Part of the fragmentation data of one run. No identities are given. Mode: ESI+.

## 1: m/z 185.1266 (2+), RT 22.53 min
[62.1214,95]
[62.2423,111]
[62.5678,127]
[64.0508,487]
[75.0761,1000]
[78.3606,104]
[84.7200,112]
[122.0841,210]
[138.1055,141]
[185.1272,537]

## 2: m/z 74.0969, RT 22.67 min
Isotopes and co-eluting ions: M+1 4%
[57.0903,33]
[58.8040,31]
[58.8581,28]
[62.1219,28]
[62.2417,52]
[63.8105,40]
[66.7076,41]
[66.8583,29]
[69.8970,39]
[74.0970,1000]

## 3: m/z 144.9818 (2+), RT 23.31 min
[60.7056,221]
[60.9678,217]
[62.2433,204]
[62.5690,220]
[62.9297,1000]
[66.5587,245]
[78.3639,300]
[84.7175,211]
[115.5462,208]
[121.9661,829]

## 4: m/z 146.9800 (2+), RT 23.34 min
[61.2286,392]
[62.2414,479]
[64.9280,720]
[69.0342,923]
[69.8717,365]
[78.3642,354]
[88.4656,366]
[100.6539,379]
[115.5444,351]
[123.9643,1000]

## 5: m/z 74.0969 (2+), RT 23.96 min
[60.8369,32]
[60.9678,38]
[62.2398,37]
[62.2971,48]
[66.8568,32]
[69.8957,49]
[74.0970,1000]
[78.3614,49]
[84.7161,35]
[88.4632,36]

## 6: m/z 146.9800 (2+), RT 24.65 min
[59.1763,558]
[61.8948,515]
[62.2388,669]
[64.9279,1000]
[69.0341,728]
[78.3600,527]
[84.7143,582]
[88.4640,708]
[123.9643,883]
[157.2689,573]

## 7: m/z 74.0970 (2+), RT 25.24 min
[60.3191,30]
[61.2306,75]
[61.7599,28]
[62.2394,34]
[62.6362,27]
[74.0970,1000]
[76.1370,28]
[78.3609,47]
[84.7138,53]
[88.4606,31]

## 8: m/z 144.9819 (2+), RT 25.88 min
[60.4473,250]
[60.9668,227]
[62.1622,198]
[62.2374,192]
[62.9296,1000]
[69.8956,230]
[78.3621,311]
[88.4599,261]
[89.7873,191]
[121.9663,815]

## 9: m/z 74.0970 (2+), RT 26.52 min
[59.4266,38]
[61.5604,34]
[62.1137,40]
[62.2383,45]
[63.5318,36]
[69.8975,38]
[74.0970,1000]
[78.3624,41]
[84.7097,34]
[88.4635,33]

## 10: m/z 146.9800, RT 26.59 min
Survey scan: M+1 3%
[61.2294,752]
[61.2325,455]
[62.2387,509]
[62.7028,460]
[63.8091,525]
[64.9279,1000]
[78.3611,800]
[78.3765,502]
[84.7124,605]
[123.9643,830]

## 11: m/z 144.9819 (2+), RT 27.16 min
[58.3095,240]
[61.7604,240]
[62.7037,270]
[62.9296,1000]
[63.5308,265]
[78.3610,323]
[84.7097,370]
[88.4598,239]
[121.9662,719]
[157.2619,276]

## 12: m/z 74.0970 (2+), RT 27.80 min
[60.1908,44]
[60.8383,50]
[61.6280,47]
[61.7615,47]
[62.1628,46]
[62.2369,51]
[69.0111,46]
[69.8963,46]
[74.0971,1000]
[78.3592,51]

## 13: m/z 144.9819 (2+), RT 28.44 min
[60.8356,319]
[61.6259,372]
[62.2351,352]
[62.9297,1000]
[76.8726,283]
[78.3609,426]
[84.7081,393]
[89.3201,287]
[121.9662,838]
[134.0011,298]

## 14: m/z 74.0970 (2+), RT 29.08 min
[60.4463,31]
[61.2289,51]
[61.6268,39]
[62.2322,56]
[62.7049,45]
[69.8967,46]
[74.0970,1000]
[78.3627,61]
[84.7040,63]
[88.4646,57]

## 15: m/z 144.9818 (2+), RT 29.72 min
[61.4948,432]
[62.2328,434]
[62.8403,318]
[62.9299,954]
[63.5301,402]
[78.3604,491]
[84.7044,538]
[86.8207,316]
[88.4640,455]
[121.9661,1000]

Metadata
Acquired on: Thermo Q Exactive Orbitrap
Material: internal standard mix
Run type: standard
Sample: sample source: Internal Std; chromatography: HILIC; SeQuant ZIC-pHILIC (150 x 2.1mm, 5um)
Study: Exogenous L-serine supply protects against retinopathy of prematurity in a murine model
